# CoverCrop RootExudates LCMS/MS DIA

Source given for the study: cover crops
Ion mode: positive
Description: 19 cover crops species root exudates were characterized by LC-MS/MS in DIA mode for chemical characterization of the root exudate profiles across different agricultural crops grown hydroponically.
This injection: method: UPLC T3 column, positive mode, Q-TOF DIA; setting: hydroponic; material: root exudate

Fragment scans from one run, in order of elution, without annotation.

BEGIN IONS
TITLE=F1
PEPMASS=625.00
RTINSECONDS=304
112.112 32
114.092 19
149.024 23
207.066 18
229.048 10
289.227 15
349.126 11
349.249 9
405.246 100
406.249 18
419.225 10
473.148 11
479.283 10
563.376 12
END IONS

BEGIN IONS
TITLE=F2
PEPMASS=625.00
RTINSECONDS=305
112.112 31
114.092 17
149.024 18
207.066 15
210.150 7
229.048 7
289.228 15
349.126 10
405.246 100
406.249 19
419.226 9
473.148 8
479.283 8
563.377 14
END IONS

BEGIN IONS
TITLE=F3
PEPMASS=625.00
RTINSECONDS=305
112.112 29
114.092 17
149.024 14
207.066 12
210.150 7
289.227 11
301.163 6
349.127 9
405.245 100
406.249 20
419.226 9
479.283 6
541.395 6
563.377 20
END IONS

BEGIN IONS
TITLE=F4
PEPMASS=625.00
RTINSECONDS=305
112.112 28
114.092 16
149.024 12
207.066 11
210.151 7
289.228 6
301.162 6
349.126 7
405.246 100
406.249 19
419.225 9
541.396 7
563.378 24
564.380 8
END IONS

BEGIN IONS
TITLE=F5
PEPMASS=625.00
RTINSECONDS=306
112.112 26
114.091 15
149.024 11
207.066 10
210.151 7
292.238 5
301.163 6
405.246 100
406.249 19
419.225 10
541.396 7
563.377 24
564.381 7
611.325 5
END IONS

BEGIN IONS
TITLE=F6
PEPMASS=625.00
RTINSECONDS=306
112.112 27
114.092 15
149.024 13
207.065 11
210.150 7
229.048 8
405.246 100
406.249 19
419.226 11
421.110 6
541.396 6
563.377 23
564.380 6
597.345 7
END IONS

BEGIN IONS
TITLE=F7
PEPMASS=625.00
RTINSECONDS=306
112.112 25
114.092 14
149.024 14
207.066 12
210.151 6
229.048 9
405.246 100
406.250 19
419.226 12
421.110 6
563.378 24
564.380 7
576.410 8
597.345 11
END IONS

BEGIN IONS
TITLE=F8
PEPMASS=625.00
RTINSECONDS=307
112.112 23
114.092 14
149.024 15
207.065 11
229.048 9
405.246 100
406.250 19
419.226 12
523.308 7
541.395 7
563.378 29
564.381 9
576.410 11
597.345 18
END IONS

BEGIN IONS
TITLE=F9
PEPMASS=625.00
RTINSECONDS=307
112.112 21
114.092 14
149.024 15
156.077 7
207.066 12
405.246 100
406.250 20
419.225 13
523.309 9
541.396 9
563.378 36
564.381 11
576.409 14
597.346 24
END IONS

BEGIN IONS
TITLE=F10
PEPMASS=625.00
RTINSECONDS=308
112.112 22
114.092 14
149.024 17
156.077 11
207.066 13
405.246 100
406.249 18
419.225 14
523.309 10
541.395 10
563.378 45
564.380 14
576.409 15
597.345 26
END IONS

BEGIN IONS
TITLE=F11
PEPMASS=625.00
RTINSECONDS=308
112.113 24
114.092 15
149.024 18
156.077 13
207.065 14
405.246 100
406.249 19
419.226 15
523.309 12
541.397 13
563.378 56
564.381 17
576.410 13
597.346 22
END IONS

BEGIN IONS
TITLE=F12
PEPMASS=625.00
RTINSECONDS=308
112.112 25
114.092 16
149.024 19
207.066 13
298.217 13
405.246 100
406.250 20
419.225 16
450.294 14
523.309 13
541.396 14
563.378 56
564.380 16
597.345 14
END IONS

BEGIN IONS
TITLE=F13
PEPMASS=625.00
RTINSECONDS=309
112.112 26
114.091 17
149.024 17
207.066 11
298.217 19
405.246 100
406.249 18
419.225 16
450.294 21
523.309 14
541.396 13
559.313 11
563.378 49
564.381 14
END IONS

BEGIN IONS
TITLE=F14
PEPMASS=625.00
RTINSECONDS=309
112.113 27
114.092 18
149.024 14
210.150 12
216.139 11
298.217 30
405.246 100
406.250 19
419.225 15
450.294 22
523.309 15
541.396 12
563.378 40
564.381 12
END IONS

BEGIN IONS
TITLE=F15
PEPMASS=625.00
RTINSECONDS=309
112.113 32
114.092 19
210.150 13
216.139 18
298.217 47
299.219 13
405.246 100
406.250 19
419.226 16
450.294 18
523.310 16
541.396 14
563.379 39
597.346 14
END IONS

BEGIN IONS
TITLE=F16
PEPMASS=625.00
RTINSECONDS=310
112.113 36
114.092 23
201.115 14
216.139 28
298.217 70
299.220 16
405.246 100
406.250 19
419.226 17
429.239 16
523.308 18
541.396 14
563.378 37
597.346 20
END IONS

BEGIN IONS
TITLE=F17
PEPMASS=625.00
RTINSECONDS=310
112.112 40
114.092 25
201.115 17
216.139 33
298.217 88
299.220 19
405.246 100
406.249 19
419.226 19
429.239 26
463.325 16
523.309 19
563.378 33
597.345 29
END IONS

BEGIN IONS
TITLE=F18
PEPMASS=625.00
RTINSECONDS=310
112.112 43
114.092 27
201.115 16
216.139 34
298.217 88
299.220 20
405.246 100
406.250 19
419.225 21
429.238 31
463.325 23
523.309 22
563.377 24
597.345 34
END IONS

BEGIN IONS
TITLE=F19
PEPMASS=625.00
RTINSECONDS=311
112.112 51
114.091 30
193.134 25
216.138 31
293.222 18
298.217 80
299.220 17
405.246 100
406.249 20
419.225 21
429.239 24
463.325 31
523.309 22
597.346 32
END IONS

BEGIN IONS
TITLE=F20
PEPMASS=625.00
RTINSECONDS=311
112.112 56
114.091 34
149.024 21
193.133 35
216.138 29
293.222 24
298.217 71
405.246 100
406.249 18
419.225 20
463.325 37
469.209 22
523.309 26
597.345 23
END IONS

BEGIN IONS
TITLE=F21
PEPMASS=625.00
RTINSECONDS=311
112.113 65
114.092 43
149.024 27
193.134 41
207.066 21
216.138 28
293.222 25
298.217 72
405.246 100
449.272 23
463.252 23
463.325 31
469.209 27
523.309 26
END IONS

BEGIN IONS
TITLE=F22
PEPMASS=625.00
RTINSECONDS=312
112.112 68
114.092 50
149.023 31
193.134 33
207.066 25
216.139 27
298.217 69
405.246 100
406.249 19
419.226 20
449.272 47
463.252 24
469.209 21
523.309 25
END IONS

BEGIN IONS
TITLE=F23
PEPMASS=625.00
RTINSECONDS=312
112.112 80
114.092 64
149.024 41
193.134 25
207.066 30
210.149 23
216.139 36
298.217 91
331.210 24
405.246 100
449.272 95
463.251 29
523.309 25
590.424 23
END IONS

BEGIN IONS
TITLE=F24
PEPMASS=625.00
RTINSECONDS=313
112.112 59
114.092 49
149.024 26
207.066 20
210.149 17
216.138 29
298.217 75
331.210 24
405.246 60
449.272 100
450.275 20
463.251 23
563.378 28
576.410 16
END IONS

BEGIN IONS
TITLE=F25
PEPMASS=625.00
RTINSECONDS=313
112.112 51
114.091 43
149.024 21
207.066 17
216.139 30
298.217 74
299.220 17
331.209 28
405.246 44
449.272 100
450.274 24
463.252 18
563.377 34
576.409 16
END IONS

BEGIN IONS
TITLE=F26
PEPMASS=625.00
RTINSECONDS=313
112.112 48
114.092 40
149.024 17
201.115 16
216.139 32
298.217 81
299.219 18
331.210 34
405.246 34
449.272 100
450.273 25
463.252 16
563.378 37
576.409 20
END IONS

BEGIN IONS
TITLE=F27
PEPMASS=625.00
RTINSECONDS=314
112.112 48
114.092 37
122.097 16
201.115 18
216.139 38
298.217 100
299.220 22
331.209 36
405.246 30
449.272 99
450.269 28
463.252 16
563.378 40
576.409 29
END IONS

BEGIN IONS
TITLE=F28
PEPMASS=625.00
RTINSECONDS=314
112.112 41
114.092 29
122.097 17
149.024 14
201.115 18
216.139 40
298.217 100
299.220 21
331.210 29
405.246 19
449.272 87
450.271 21
563.377 40
576.410 24
END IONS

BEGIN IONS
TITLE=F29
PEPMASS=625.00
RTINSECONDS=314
112.112 35
114.092 25
122.097 16
201.115 19
210.149 12
216.139 38
298.217 100
299.220 22
331.210 24
449.272 84
450.264 30
541.396 12
563.378 42
576.409 16
END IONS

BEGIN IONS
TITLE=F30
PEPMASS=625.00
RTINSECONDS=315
112.112 34
114.092 23
122.097 16
130.029 12
149.024 12
201.115 18
216.139 38
298.217 100
299.220 23
331.210 31
345.189 14
449.272 94
450.264 33
563.378 40
END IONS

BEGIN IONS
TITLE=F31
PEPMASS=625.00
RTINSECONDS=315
112.112 34
114.092 21
122.097 14
130.029 15
201.115 15
216.139 31
298.217 81
299.220 17
331.209 42
345.189 19
449.272 100
450.268 30
503.159 13
563.378 31
END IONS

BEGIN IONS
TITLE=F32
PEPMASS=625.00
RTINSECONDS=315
102.034 11
112.112 31
114.092 18
130.029 13
149.024 11
216.139 17
298.217 46
331.210 55
345.189 22
449.272 100
450.273 24
463.252 10
503.159 14
563.377 17
END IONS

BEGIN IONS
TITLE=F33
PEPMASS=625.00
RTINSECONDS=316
112.112 30
114.092 16
130.029 9
149.024 11
298.217 21
308.223 11
331.209 63
332.213 10
345.189 24
449.272 100
450.275 22
463.252 11
503.159 13
563.378 9
END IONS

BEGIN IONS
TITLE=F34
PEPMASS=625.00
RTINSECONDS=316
112.113 29
114.092 16
149.024 10
207.066 8
290.212 14
298.217 8
308.223 20
331.210 69
332.213 11
345.189 21
449.273 100
450.276 22
463.252 11
503.158 8
END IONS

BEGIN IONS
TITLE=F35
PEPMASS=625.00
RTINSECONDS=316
112.113 28
114.092 16
149.024 9
207.066 8
210.149 6
265.108 6
290.212 16
308.223 21
331.210 73
332.213 11
345.189 18
449.273 100
450.276 22
463.252 12
END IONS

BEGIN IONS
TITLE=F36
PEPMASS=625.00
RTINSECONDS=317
112.112 29
114.092 17
149.024 8
207.066 8
210.149 7
290.212 12
308.222 17
331.210 80
332.214 13
345.189 19
449.272 100
450.276 22
463.252 12
567.335 6
END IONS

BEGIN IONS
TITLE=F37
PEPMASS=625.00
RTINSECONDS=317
112.112 30
114.092 19
149.023 8
207.066 7
290.212 7
308.222 10
331.209 99
332.213 16
345.189 22
418.304 9
449.272 100
450.276 22
463.251 14
567.334 7
END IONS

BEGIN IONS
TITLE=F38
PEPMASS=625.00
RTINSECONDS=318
112.113 26
114.092 18
149.024 7
207.066 7
210.149 6
331.210 100
332.213 16
345.189 24
396.322 6
418.304 19
449.272 79
450.276 17
463.252 11
567.335 7
END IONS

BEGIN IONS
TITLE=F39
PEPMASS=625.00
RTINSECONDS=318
100.112 6
112.112 22
114.092 17
210.149 7
331.210 100
332.213 16
345.189 29
378.311 10
396.322 11
418.305 34
419.308 8
449.273 69
450.277 16
463.252 10
END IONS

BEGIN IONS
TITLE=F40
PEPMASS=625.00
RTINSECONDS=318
100.113 7
112.113 23
114.092 19
331.209 100
332.213 16
345.188 32
378.311 16
396.322 18
418.304 53
419.307 13
449.272 71
450.276 15
463.252 11
563.378 8
END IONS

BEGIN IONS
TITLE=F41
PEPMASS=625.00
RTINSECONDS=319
100.112 9
112.112 24
114.092 21
331.209 100
332.213 16
345.189 31
378.311 22
396.322 24
418.304 70
419.307 17
449.272 75
450.275 16
463.251 11
563.378 11
END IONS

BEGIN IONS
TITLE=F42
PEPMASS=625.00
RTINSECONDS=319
100.112 10
112.112 26
114.092 24
331.209 100
332.213 16
345.189 27
378.311 20
396.322 22
418.304 66
419.307 16
449.272 75
450.276 16
463.251 11
563.378 14
END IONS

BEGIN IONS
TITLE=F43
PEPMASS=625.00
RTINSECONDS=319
112.112 24
114.092 25
210.149 9
331.210 100
332.213 16
345.189 22
378.311 13
396.322 14
418.304 42
419.307 10
449.272 63
450.275 14
463.252 10
563.378 16
END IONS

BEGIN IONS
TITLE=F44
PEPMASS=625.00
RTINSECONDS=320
112.112 24
114.092 28
210.149 10
331.209 100
332.213 16
345.189 21
378.311 7
396.322 8
418.304 25
449.272 56
450.276 13
463.251 10
472.256 12
563.377 19
END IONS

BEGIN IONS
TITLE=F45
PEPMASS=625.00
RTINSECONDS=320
100.112 8
112.112 28
114.092 31
210.149 10
331.209 100
332.213 16
345.188 28
418.305 14
449.272 58
450.276 12
463.251 11
472.256 22
472.758 9
563.377 20
END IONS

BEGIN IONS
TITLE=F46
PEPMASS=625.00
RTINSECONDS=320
100.112 10
112.112 41
114.092 38
133.086 11
210.149 13
331.209 100
332.213 16
345.188 43
449.272 75
450.276 15
463.251 13
472.256 31
472.758 12
563.378 20
END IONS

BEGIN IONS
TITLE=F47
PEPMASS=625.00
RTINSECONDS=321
112.112 57
114.092 42
146.061 14
210.149 16
294.243 15
331.209 100
332.213 16
345.188 61
449.272 86
450.275 18
463.251 17
472.256 29
493.298 22
563.376 18
END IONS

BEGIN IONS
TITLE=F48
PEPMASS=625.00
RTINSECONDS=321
112.113 71
114.092 48
146.061 17
210.149 18
294.243 21
331.209 100
332.214 18
345.189 69
449.273 98
450.277 25
463.251 21
472.256 20
493.299 51
563.378 20
END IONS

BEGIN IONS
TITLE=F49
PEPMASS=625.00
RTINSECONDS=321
112.112 86
114.092 56
210.148 22
298.217 19
331.209 98
345.188 63
449.272 100
450.277 23
463.251 19
493.298 75
507.277 21
517.173 20
563.377 25
576.409 18
END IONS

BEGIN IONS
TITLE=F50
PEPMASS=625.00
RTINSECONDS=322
112.113 100
114.092 59
146.061 21
210.149 23
298.217 35
331.209 81
345.188 51
449.272 92
450.277 23
493.298 100
494.301 22
507.278 24
563.377 37
576.409 30
END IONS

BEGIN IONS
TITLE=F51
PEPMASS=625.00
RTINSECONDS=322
112.112 93
114.092 60
146.061 21
210.149 25
216.138 20
298.217 52
331.210 47
345.188 40
449.272 76
493.298 100
494.302 24
507.278 23
563.378 33
576.409 41
END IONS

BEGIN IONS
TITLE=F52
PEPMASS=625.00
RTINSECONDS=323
112.112 92
114.091 57
210.149 23
216.139 24
298.217 60
331.210 33
345.188 37
375.236 24
449.272 62
493.298 100
494.302 24
507.277 20
563.377 24
576.408 43
END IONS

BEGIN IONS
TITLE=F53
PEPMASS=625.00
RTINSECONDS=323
112.112 80
114.092 50
210.149 20
216.138 17
298.216 42
331.209 20
345.189 30
375.235 35
449.272 43
493.298 100
494.302 22
507.277 19
576.409 35
577.408 14
END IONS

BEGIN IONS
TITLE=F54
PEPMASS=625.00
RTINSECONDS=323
112.112 63
114.092 43
120.081 12
210.149 15
265.108 14
298.217 24
331.210 16
345.189 23
375.235 46
449.273 33
493.298 100
494.302 23
507.278 16
576.409 27
END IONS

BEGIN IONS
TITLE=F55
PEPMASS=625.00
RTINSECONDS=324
112.112 56
114.092 40
120.081 14
207.066 10
210.150 11
265.108 16
277.155 13
345.189 14
375.236 50
449.272 25
493.298 100
494.301 23
507.277 14
576.409 17
END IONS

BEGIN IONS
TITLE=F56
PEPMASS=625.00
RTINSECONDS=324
112.113 50
114.092 37
120.081 11
210.149 11
247.217 19
265.108 15
277.154 11
375.236 51
449.273 20
493.299 100
494.301 24
507.277 14
576.409 13
577.401 10
END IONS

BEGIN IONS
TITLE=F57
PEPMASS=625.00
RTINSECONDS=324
83.061 15
112.113 46
114.092 37
165.139 20
247.218 41
265.108 14
375.236 55
449.273 14
451.278 12
493.298 100
494.298 26
507.277 14
576.409 11
577.399 12
END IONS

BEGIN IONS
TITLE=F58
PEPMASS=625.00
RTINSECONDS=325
83.061 24
112.113 43
114.092 35
165.139 28
247.218 56
248.220 11
265.108 14
375.236 67
376.240 13
493.299 100
494.292 35
507.277 13
576.409 12
577.400 12
END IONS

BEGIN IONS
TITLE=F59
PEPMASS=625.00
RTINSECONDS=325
83.061 32
112.113 42
114.092 35
165.139 40
247.217 79
248.220 15
265.108 14
375.235 83
376.239 15
389.215 12
493.298 100
494.284 45
507.277 13
533.170 13
END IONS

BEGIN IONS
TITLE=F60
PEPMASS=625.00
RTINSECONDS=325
83.061 38
112.112 36
114.092 27
133.086 11
165.139 49
247.218 100
248.221 19
375.235 83
376.239 16
389.215 14
493.298 80
494.279 47
494.771 15
533.169 17
END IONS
